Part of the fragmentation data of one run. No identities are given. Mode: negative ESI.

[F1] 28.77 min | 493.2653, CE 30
# large, above 10% of base peak
349.0525 317.8382 309.9810 292.0323 61.9884 59.0139 57.0346

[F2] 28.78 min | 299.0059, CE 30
# large, above 10% of base peak
217.0027 87.0090 59.0136 54.0271

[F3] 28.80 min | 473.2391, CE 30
# large, above 10% of base peak
251.8496 143.0720 99.0464 59.0141 54.9612

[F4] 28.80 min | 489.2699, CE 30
# large, above 10% of base peak
489.2688 257.2161 102.9419 100.9341 87.0087 61.9884 59.0138

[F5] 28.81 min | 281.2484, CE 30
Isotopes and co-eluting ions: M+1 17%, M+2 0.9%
# large, above 10% of base peak
281.2486
# small, below 10%
281.3302 281.1832 281.1404

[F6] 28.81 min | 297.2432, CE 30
# large, above 10% of base peak
297.2422
# small, below 10%
215.0927

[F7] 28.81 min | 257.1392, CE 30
# large, above 10% of base peak
257.1415 241.0161 165.0723 137.0610 74.0427

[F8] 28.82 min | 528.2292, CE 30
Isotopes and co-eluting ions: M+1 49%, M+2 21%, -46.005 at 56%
# large, above 10% of base peak
475.7976 227.5665 162.4633 147.9348 68.6230 61.9883

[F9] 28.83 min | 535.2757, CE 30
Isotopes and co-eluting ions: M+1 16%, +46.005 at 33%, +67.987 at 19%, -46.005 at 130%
# large, above 10% of base peak
293.8887 100.9333 59.0140

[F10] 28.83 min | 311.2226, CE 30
# large, above 10% of base peak
311.2213 203.9279 57.0310 51.0374

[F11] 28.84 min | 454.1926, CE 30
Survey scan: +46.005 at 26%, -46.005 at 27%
# large, above 10% of base peak
218.9978 186.0603 94.9103 61.9883

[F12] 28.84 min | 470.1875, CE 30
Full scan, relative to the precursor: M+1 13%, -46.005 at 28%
# large, above 10% of base peak
66.1845 61.9883 58.6814

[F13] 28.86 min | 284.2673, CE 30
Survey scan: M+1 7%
# large, above 10% of base peak
284.2678
# small, below 10%
166.9937 118.1875 64.9945

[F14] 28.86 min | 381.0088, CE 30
# large, above 10% of base peak
217.0036 209.9254 162.7342 70.3216 61.9882 54.3580 50.7339

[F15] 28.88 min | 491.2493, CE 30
# large, above 10% of base peak
163.9725 120.0435 61.9884 59.0139

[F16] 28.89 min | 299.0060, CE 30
# large, above 10% of base peak
217.0032 117.9704 87.0087 59.0139

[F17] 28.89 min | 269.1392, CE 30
# large, above 10% of base peak
269.2485 269.2126 269.1788 268.2361

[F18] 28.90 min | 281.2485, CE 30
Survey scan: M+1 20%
# large, above 10% of base peak
281.2487
# small, below 10%
281.3303 281.1833 281.1413

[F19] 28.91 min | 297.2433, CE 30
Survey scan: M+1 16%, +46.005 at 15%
# large, above 10% of base peak
297.2432
# small, below 10%
121.0302

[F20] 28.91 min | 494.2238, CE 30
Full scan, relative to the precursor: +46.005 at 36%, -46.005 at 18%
# large, above 10% of base peak
274.8454 230.9876 61.9885 59.0137

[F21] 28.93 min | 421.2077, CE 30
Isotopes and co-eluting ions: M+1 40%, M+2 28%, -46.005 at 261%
# large, above 10% of base peak
267.7400 193.0156 138.0515 113.0612 95.0890 61.9882

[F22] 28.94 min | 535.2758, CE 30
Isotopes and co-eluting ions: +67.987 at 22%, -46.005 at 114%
# large, above 10% of base peak
502.8696 398.0543 100.9335 99.0448 61.9883 59.0139

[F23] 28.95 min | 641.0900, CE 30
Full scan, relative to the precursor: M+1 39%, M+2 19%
# large, above 10% of base peak
635.5129 543.0588 466.5606 266.2938 186.0006 153.0191 100.9333 94.9973

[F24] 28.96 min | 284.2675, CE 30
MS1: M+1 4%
# large, above 10% of base peak
284.2675 202.9878 87.0088 59.0139 58.9824 57.9819
# small, below 10%
227.8387 65.0545

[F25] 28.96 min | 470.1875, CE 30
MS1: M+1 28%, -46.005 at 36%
# large, above 10% of base peak
111.6810 100.4267 61.9885 59.9533

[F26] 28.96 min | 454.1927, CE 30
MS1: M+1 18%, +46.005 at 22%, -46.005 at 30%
# large, above 10% of base peak
377.4126 374.1303 61.9884 52.9688

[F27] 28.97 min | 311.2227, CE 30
# large, above 10% of base peak
311.2228 50.0138

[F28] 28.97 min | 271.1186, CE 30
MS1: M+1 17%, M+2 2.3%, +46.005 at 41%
# large, above 10% of base peak
271.1208 239.0176 125.0957

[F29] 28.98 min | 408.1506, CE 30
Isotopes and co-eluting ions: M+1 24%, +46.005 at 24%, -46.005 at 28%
# large, above 10% of base peak
248.5652 212.4326 202.4332 141.8513 78.3346 61.9884 54.5972

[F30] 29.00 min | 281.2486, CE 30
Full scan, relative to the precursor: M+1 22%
# large, above 10% of base peak
281.2486
# small, below 10%
281.3303 281.1831 281.1408

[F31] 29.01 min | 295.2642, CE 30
# large, above 10% of base peak
295.2638 271.2880 164.6497 111.8644 61.7231 60.6581
# small, below 10%
128.7617 85.4563 58.2536

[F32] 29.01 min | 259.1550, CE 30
# large, above 10% of base peak
259.1527 151.1323 87.0089 61.9251 59.0141

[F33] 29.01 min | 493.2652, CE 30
# large, above 10% of base peak
261.2541 254.9783 239.0401 215.1087 169.8504 126.8586 61.9883

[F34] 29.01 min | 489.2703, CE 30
# large, above 10% of base peak
131.5134 100.9331 59.0141

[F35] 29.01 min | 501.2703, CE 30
# large, above 10% of base peak
421.7914 335.8294 275.0495 61.9885

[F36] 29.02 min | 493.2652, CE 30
# large, above 10% of base peak
355.0293 97.0664 61.9884 59.0138

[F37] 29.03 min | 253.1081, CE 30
# large, above 10% of base peak
224.7526 209.1542 102.9132

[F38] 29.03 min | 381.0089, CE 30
# large, above 10% of base peak
217.0027 182.6872 73.6767 62.8211 61.9883 56.1833 51.0771

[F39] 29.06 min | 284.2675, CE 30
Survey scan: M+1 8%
# large, above 10% of base peak
284.2673
# small, below 10%
231.7542 211.2629

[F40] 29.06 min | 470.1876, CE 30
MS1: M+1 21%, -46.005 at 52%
# large, above 10% of base peak
325.6167 321.0881 233.5505 177.3667 124.2528 101.8430 98.6843 71.0102 66.6017 61.9883

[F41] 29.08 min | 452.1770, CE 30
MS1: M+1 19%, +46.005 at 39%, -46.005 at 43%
# large, above 10% of base peak
409.7714 339.3496 308.5299 230.3313 174.5414 113.7694 65.3048 61.9884 54.5848

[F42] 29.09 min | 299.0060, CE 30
# large, above 10% of base peak
217.0032 87.0087 59.0139
# small, below 10%
163.1435

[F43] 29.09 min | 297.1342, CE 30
# large, above 10% of base peak
124.0188

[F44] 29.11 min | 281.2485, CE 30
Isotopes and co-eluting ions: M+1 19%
# large, above 10% of base peak
281.2487
# small, below 10%
281.3301 281.3125 281.1830 281.1409

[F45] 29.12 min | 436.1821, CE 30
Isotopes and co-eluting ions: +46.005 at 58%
# large, above 10% of base peak
355.3638 163.0564 153.2783 78.3544 67.3174 62.7612 61.9881 59.8180 54.5734

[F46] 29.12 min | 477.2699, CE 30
# large, above 10% of base peak
240.1193 231.1526 138.0849 61.9883 59.0138

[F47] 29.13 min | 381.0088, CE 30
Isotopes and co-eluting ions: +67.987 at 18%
# large, above 10% of base peak
217.0031 197.9627 125.1191 61.9884

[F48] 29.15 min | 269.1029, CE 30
# large, above 10% of base peak
176.0076

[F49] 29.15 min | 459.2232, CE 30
# large, above 10% of base peak
459.2208 359.8302 248.9325 237.2736 91.1184 61.9883 59.0139

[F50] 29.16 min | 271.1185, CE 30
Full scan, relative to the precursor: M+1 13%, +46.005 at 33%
# large, above 10% of base peak
271.1209 176.0053 87.0090

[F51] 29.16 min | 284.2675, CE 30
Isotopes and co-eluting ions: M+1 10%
# large, above 10% of base peak
284.2673 69.9165
# small, below 10%
196.2222 104.9526

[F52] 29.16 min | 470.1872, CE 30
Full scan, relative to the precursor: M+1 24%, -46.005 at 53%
# large, above 10% of base peak
229.5494 127.2296 122.4382 110.2043 76.1946 72.7846 61.9883 60.3884 53.6028

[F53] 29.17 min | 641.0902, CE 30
# large, above 10% of base peak
158.9761 73.0199

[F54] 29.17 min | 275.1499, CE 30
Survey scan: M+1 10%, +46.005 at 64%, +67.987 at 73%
# large, above 10% of base peak
275.1521 145.1556 109.9962 59.0137

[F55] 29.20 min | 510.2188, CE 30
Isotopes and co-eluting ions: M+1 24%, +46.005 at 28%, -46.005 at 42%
# large, above 10% of base peak
469.8833 101.5544 73.6357 65.0871 61.9882 61.7804 61.6041

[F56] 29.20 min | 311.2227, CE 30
# large, above 10% of base peak
311.2204 266.8815 114.1086

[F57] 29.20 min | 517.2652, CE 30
# large, above 10% of base peak
498.1299 304.0883 61.9882 59.0139

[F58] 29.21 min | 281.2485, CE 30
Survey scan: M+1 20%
# large, above 10% of base peak
281.2485
# small, below 10%
281.3301 281.3117 281.1829

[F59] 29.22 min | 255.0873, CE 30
# large, above 10% of base peak
255.2325 255.1970
# small, below 10%
255.2605

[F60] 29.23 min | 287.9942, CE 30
# large, above 10% of base peak
203.9719 194.8277 59.0138
# small, below 10%
95.0669

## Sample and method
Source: Caenorhabditis elegans
Mass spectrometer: Thermo Orbitrap ID-X Tribrid
This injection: genotype: wild type; method: negative mode lipidomics, C18; time: day 1 adult; material: whole worms (day 1 adults); medium: NGM plates with OP50, 51 mM NaCl; sample source: C.Elegans tissue
Title: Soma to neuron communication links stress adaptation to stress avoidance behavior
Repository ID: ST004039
